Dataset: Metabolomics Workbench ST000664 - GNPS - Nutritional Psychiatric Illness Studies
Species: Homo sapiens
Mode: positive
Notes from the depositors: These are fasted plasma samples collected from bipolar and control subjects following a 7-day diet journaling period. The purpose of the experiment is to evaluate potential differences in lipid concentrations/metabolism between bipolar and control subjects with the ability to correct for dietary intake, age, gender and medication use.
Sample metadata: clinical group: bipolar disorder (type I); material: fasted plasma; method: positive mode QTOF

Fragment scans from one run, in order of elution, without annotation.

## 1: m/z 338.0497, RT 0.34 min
strong, 15-100% | 71.034,177.033,179.030,285.031
weak, 0-15% | 73.031,88.059,232.034

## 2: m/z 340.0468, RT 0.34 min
strong, 15-100% | 71.038,177.043,179.040,181.038
weak, 0-15% | 73.035,88.064,90.062,285.048,287.044

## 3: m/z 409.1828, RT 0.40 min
strong, 15-100% | 112.896,114.893,136.939,212.870,308.852,310.847,409.182
weak, 0-15% | 138.938,210.872,234.917,236.919

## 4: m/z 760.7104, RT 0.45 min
strong, 15-100% | 234.915,292.875,294.870,300.946,308.851,310.848,398.923,464.778,466.765,466.786,480.920,482.760,564.755,578.738,580.733,580.892,662.754,760.703

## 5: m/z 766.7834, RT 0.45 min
strong, 15-100% | 234.918,292.874,308.848,316.920,332.894,390.845,472.851,488.829,570.829,586.801,668.812,766.790
weak, 0-15% | 112.893,136.939,218.940,406.832,570.855,668.745

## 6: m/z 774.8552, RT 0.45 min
strong, 15-100% | 136.940,218.941,234.916,300.948,308.849,316.920,332.892,398.924,414.893,480.925,496.901,578.903,594.873,676.876,774.853
weak, 0-15% | 480.754,512.882,578.738

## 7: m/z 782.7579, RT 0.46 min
strong, 15-100% | 234.915,292.876,308.848,316.922,332.893,406.821,488.830,504.799,586.807,602.774,610.839,684.787,782.760
weak, 0-15% | 136.940,390.853,430.864,586.881,610.871

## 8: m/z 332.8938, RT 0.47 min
strong, 15-100% | 136.941,234.918
weak, 0-15% | 332.894

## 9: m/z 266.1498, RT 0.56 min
strong, 15-100% | 266.150
weak, 0-15% | 67.057,87.048,119.092,249.110,249.145,249.220

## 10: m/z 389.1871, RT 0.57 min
strong, 15-100% | 105.069,116.968,195.036,371.053,389.184
weak, 0-15% | 101.063,106.074,107.075,134.980,152.988,291.075,329.094,331.045

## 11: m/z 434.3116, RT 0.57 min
strong, 15-100% | 417.218,434.311
weak, 0-15% | 59.063,119.086,120.089,121.094,135.079,136.084,282.143,283.141,376.260

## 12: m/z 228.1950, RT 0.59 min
strong, 15-100% | 55.057,67.057,69.072,81.071,93.069,95.087,97.101,109.102,119.089,137.095,151.107,175.150,193.159,211.094,211.169
weak, 0-15% | 107.088,133.106,151.149
